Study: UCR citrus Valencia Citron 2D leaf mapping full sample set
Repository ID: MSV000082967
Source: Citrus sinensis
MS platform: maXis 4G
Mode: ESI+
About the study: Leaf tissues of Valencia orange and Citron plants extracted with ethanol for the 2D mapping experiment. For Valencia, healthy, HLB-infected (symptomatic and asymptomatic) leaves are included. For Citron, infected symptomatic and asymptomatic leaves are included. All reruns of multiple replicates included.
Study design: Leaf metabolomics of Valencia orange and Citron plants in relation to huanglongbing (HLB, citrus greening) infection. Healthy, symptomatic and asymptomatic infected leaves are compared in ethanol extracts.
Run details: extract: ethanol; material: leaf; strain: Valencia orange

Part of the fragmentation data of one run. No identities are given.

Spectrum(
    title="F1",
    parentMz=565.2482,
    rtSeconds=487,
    mass=[125.074, 182.970, 227.117, 274.193, 277.217, 285.067, 304.147, 335.264, 364.151, 373.060, 379.190, 391.145, 391.356, 392.158, 393.216, 415.186, 426.944, 432.201, 435.182, 435.684, 446.208, 447.130, 447.219, 473.208, 482.414, 487.213, 496.178, 503.711, 518.784, 519.241, 526.781, 537.252, 547.227, 552.509, 555.781, 565.248],
    relInt=[8, 11, 13, 9, 8, 8, 8, 12, 7, 10, 7, 7, 9, 7, 10, 11, 7, 8, 8, 18, 18, 8, 7, 7, 11, 8, 8, 7, 11, 12, 9, 21, 13, 7, 7, 100]
)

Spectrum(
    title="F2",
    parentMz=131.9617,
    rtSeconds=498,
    mass=[107.943, 121.965, 123.967, 131.959],
    relInt=[16, 100, 6, 27]
)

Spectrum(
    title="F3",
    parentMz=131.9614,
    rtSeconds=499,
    mass=[105.942, 107.942, 121.966, 123.964, 125.947, 131.959],
    relInt=[4, 4, 100, 5, 5, 18]
)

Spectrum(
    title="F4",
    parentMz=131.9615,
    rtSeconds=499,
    mass=[103.947, 107.945, 117.938, 121.966, 130.020, 131.959],
    relInt=[3, 12, 6, 100, 5, 74]
)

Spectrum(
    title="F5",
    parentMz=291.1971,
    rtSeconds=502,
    mass=[84.961, 95.087, 107.087, 125.091, 133.117, 147.084, 161.080, 164.111, 195.123, 226.857, 238.155, 256.178, 273.197, 291.196],
    relInt=[11, 5, 10, 8, 13, 7, 4, 8, 6, 11, 7, 6, 7, 100]
)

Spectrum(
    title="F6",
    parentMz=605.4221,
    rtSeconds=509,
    mass=[81.070, 151.113, 208.008, 213.008, 227.130, 255.116, 257.171, 294.048, 295.057, 303.340, 312.025, 348.935, 365.146, 369.152, 385.197, 391.061, 397.313, 408.834, 419.124, 439.714, 445.800, 448.492, 458.518, 460.153, 465.776, 476.797, 495.769, 547.013, 547.083, 552.261, 563.019, 564.751, 569.335, 585.259, 585.420, 605.429],
    relInt=[5, 4, 5, 7, 5, 5, 4, 4, 4, 10, 4, 5, 4, 4, 4, 4, 7, 6, 6, 4, 3, 4, 5, 3, 4, 3, 5, 3, 6, 6, 6, 4, 4, 6, 3, 100]
)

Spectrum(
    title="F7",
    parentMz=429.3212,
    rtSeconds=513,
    mass=[90.978, 98.975, 169.050, 196.109, 196.954, 206.983, 229.946, 299.111, 320.106, 361.874, 365.169, 369.194, 370.807, 421.224, 427.194, 429.320],
    relInt=[7, 8, 10, 5, 7, 5, 8, 10, 10, 6, 7, 5, 7, 9, 8, 100]
)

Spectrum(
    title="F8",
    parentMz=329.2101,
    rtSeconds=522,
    mass=[106.965, 137.005, 143.930, 179.863, 211.861, 225.972, 264.227, 323.003, 329.206],
    relInt=[13, 12, 12, 13, 11, 6, 6, 11, 100]
)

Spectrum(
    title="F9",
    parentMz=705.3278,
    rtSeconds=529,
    mass=[128.060, 207.027, 216.012, 223.126, 278.092, 365.134, 375.186, 446.207, 447.216, 448.217, 453.192, 457.065, 461.235, 462.214, 475.217, 476.215, 477.213, 503.230, 504.215, 521.230, 533.208, 535.194, 535.233, 535.283, 536.248, 548.258, 549.247, 559.446, 566.232, 608.261, 609.219, 609.266, 610.283, 701.489, 702.492, 705.332],
    relInt=[4, 3, 5, 3, 3, 3, 3, 3, 15, 5, 4, 4, 5, 6, 18, 7, 4, 3, 6, 5, 6, 5, 23, 4, 8, 6, 10, 4, 3, 100, 9, 33, 6, 5, 5, 6]
)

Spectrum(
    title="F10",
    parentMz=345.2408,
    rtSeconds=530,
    mass=[95.088, 115.081, 119.078, 158.020, 199.006, 216.896, 220.856, 245.152, 260.025, 260.932, 280.228, 280.851, 282.856, 286.088, 300.864, 313.062, 340.946, 343.224, 345.242],
    relInt=[7, 10, 4, 9, 6, 6, 6, 7, 9, 7, 8, 12, 6, 5, 5, 6, 10, 6, 100]
)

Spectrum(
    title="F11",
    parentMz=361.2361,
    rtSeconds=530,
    mass=[139.017, 166.957, 208.016, 221.033, 263.091, 277.220, 314.890, 344.105, 357.056, 359.212, 359.337, 361.237],
    relInt=[14, 7, 11, 9, 6, 9, 17, 9, 5, 6, 9, 100]
)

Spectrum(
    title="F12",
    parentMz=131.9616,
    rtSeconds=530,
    mass=[86.100, 88.022, 108.945, 109.942, 121.967, 122.969, 123.968, 131.963],
    relInt=[3, 5, 3, 8, 100, 4, 4, 30]
)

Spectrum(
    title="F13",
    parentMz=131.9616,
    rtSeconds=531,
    mass=[82.927, 116.004, 121.965, 123.856, 123.961, 124.017, 131.962],
    relInt=[5, 5, 100, 4, 18, 4, 45]
)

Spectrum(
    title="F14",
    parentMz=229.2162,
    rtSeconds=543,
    mass=[83.961, 84.089, 85.099, 89.064, 109.100, 116.950, 121.091, 125.967, 142.968, 143.963, 145.121, 186.955, 211.120, 218.014, 229.218],
    relInt=[10, 5, 15, 20, 11, 5, 8, 10, 12, 7, 6, 5, 8, 8, 100]
)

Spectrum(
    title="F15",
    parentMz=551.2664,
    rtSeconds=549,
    mass=[193.020, 259.197, 259.905, 272.121, 280.102, 295.158, 355.155, 378.188, 379.174, 391.194, 392.201, 403.196, 406.220, 407.221, 421.243, 434.209, 435.213, 447.214, 449.230, 459.225, 460.232, 463.212, 464.102, 477.231, 477.264, 490.918, 507.236, 510.257, 521.258, 522.263, 523.223, 533.251, 539.482, 545.943, 549.253, 551.267],
    relInt=[3, 2, 2, 2, 1, 1, 1, 2, 1, 2, 2, 2, 2, 3, 2, 3, 3, 2, 2, 3, 3, 2, 2, 2, 2, 2, 2, 2, 3, 3, 3, 4, 2, 2, 26, 100]
)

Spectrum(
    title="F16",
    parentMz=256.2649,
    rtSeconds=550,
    mass=[102.091, 124.082, 148.108, 209.982, 226.881, 230.988, 256.265],
    relInt=[11, 13, 9, 10, 12, 18, 100]
)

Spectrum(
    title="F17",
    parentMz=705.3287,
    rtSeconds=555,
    mass=[304.154, 325.797, 353.124, 361.273, 374.171, 378.163, 417.172, 425.217, 431.173, 431.237, 432.206, 433.227, 447.221, 448.211, 464.231, 475.117, 475.214, 476.208, 487.173, 488.212, 491.505, 492.588, 511.216, 516.182, 533.219, 535.229, 536.239, 548.239, 549.251, 580.265, 607.260, 608.266, 609.268, 610.267, 649.088, 685.493],
    relInt=[4, 4, 5, 4, 4, 4, 7, 4, 4, 4, 4, 7, 13, 6, 4, 4, 13, 9, 6, 5, 4, 4, 4, 4, 4, 9, 5, 7, 9, 6, 6, 100, 44, 6, 4, 4]
)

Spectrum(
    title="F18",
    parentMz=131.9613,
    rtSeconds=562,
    mass=[89.931, 103.946, 107.943, 109.939, 116.953, 119.938, 120.954, 121.965, 122.967, 123.963, 127.949, 131.962],
    relInt=[3, 6, 10, 3, 4, 2, 2, 100, 3, 5, 5, 34]
)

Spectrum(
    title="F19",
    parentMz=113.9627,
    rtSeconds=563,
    mass=[81.994, 86.992, 90.951, 91.003, 100.006, 103.006, 104.009, 106.942],
    relInt=[28, 31, 15, 100, 36, 17, 26, 14]
)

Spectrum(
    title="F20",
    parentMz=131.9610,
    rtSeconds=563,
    mass=[88.007, 98.986, 107.940, 113.959, 117.934, 121.966, 123.966, 131.961],
    relInt=[2, 3, 4, 2, 2, 100, 11, 43]
)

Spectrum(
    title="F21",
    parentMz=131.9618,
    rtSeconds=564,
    mass=[103.941, 105.941, 107.942, 114.091, 119.942, 121.936, 121.966, 123.931, 123.975, 125.950, 131.960],
    relInt=[3, 3, 8, 3, 4, 3, 100, 3, 4, 2, 25]
)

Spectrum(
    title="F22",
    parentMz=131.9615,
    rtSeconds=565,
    mass=[103.948, 107.942, 108.926, 121.965, 123.959, 131.962],
    relInt=[7, 1, 2, 100, 2, 33]
)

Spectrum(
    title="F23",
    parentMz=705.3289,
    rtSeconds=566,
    mass=[167.083, 209.105, 224.130, 251.119, 403.159, 417.168, 418.180, 432.184, 434.206, 435.202, 447.224, 448.223, 461.223, 475.211, 476.222, 477.228, 477.268, 509.230, 515.256, 521.220, 527.212, 534.218, 535.229, 536.224, 540.128, 548.187, 548.235, 549.252, 551.231, 564.182, 565.260, 580.255, 607.255, 608.262, 609.275, 610.279],
    relInt=[4, 3, 3, 4, 7, 4, 4, 9, 5, 4, 3, 6, 5, 12, 8, 5, 4, 4, 3, 4, 4, 5, 18, 5, 4, 4, 8, 10, 5, 3, 6, 4, 6, 100, 27, 7]
)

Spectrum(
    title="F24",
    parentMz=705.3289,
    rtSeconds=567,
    mass=[134.038, 259.121, 273.097, 311.129, 362.159, 418.176, 419.189, 432.208, 433.211, 436.213, 446.180, 447.218, 448.217, 458.180, 461.198, 475.209, 475.241, 476.214, 477.225, 504.204, 517.233, 521.230, 533.220, 535.237, 536.244, 548.239, 549.258, 551.287, 579.196, 581.272, 607.252, 608.263, 609.264, 609.331, 610.274, 705.331],
    relInt=[2, 2, 2, 3, 3, 5, 3, 3, 3, 2, 5, 6, 7, 2, 4, 13, 5, 5, 3, 2, 2, 2, 6, 19, 4, 3, 10, 2, 3, 3, 2, 100, 24, 2, 7, 3]
)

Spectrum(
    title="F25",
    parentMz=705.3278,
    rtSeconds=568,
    mass=[130.060, 210.100, 212.865, 222.122, 287.106, 313.286, 417.169, 418.182, 432.198, 433.211, 446.218, 447.214, 448.228, 459.177, 460.182, 475.205, 476.219, 477.204, 477.234, 492.183, 501.219, 503.214, 504.227, 507.237, 519.200, 521.222, 533.225, 535.241, 535.292, 536.232, 548.233, 549.253, 608.265, 608.342, 609.269, 610.268],
    relInt=[6, 5, 5, 5, 6, 6, 5, 6, 8, 10, 10, 11, 6, 5, 7, 12, 19, 5, 8, 5, 5, 7, 6, 6, 4, 8, 6, 14, 7, 8, 6, 14, 100, 7, 43, 18]
)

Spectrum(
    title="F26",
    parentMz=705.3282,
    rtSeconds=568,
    mass=[234.005, 273.158, 302.086, 349.175, 367.162, 368.166, 369.282, 402.161, 417.173, 419.224, 426.177, 427.810, 447.214, 447.275, 448.208, 458.125, 475.214, 476.227, 477.235, 503.198, 516.205, 521.224, 527.187, 535.233, 536.222, 537.249, 538.219, 549.244, 577.042, 607.252, 608.215, 608.263, 609.267, 609.622, 610.265, 684.525],
    relInt=[8, 8, 9, 11, 8, 8, 13, 8, 8, 8, 8, 10, 28, 9, 10, 10, 25, 12, 13, 8, 9, 14, 8, 44, 15, 10, 11, 16, 10, 15, 23, 100, 32, 9, 18, 10]
)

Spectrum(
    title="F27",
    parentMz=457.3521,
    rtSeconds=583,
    mass=[115.967, 125.033, 130.098, 143.087, 149.128, 193.082, 263.046, 264.973, 285.892, 291.093, 299.872, 331.046, 332.220, 333.057, 339.123, 343.296, 407.205, 417.999, 443.313, 457.353],
    relInt=[11, 9, 10, 7, 6, 12, 5, 6, 6, 12, 7, 8, 9, 6, 8, 8, 8, 9, 6, 100]
)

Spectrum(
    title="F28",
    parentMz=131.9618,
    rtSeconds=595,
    mass=[91.016, 103.960, 107.944, 109.952, 121.966, 122.032, 123.964, 131.961],
    relInt=[3, 2, 3, 3, 100, 1, 8, 50]
)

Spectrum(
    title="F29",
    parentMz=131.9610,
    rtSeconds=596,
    mass=[88.003, 103.948, 117.946, 121.966, 122.976, 123.962, 131.963],
    relInt=[1, 1, 2, 100, 1, 10, 30]
)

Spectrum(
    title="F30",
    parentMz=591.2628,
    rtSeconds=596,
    mass=[193.101, 217.008, 232.894, 245.066, 345.143, 413.170, 415.175, 416.191, 429.211, 430.218, 431.222, 434.171, 443.316, 444.183, 444.215, 445.236, 446.199, 459.208, 460.213, 472.227, 473.235, 475.214, 487.248, 488.217, 488.254, 489.209, 495.051, 518.231, 520.239, 531.234, 532.247, 533.244, 568.322, 575.275, 589.257, 591.263],
    relInt=[5, 5, 4, 7, 4, 4, 6, 9, 5, 9, 7, 3, 5, 3, 5, 4, 6, 4, 4, 5, 18, 5, 17, 5, 8, 5, 8, 5, 4, 9, 16, 5, 4, 5, 5, 100]
)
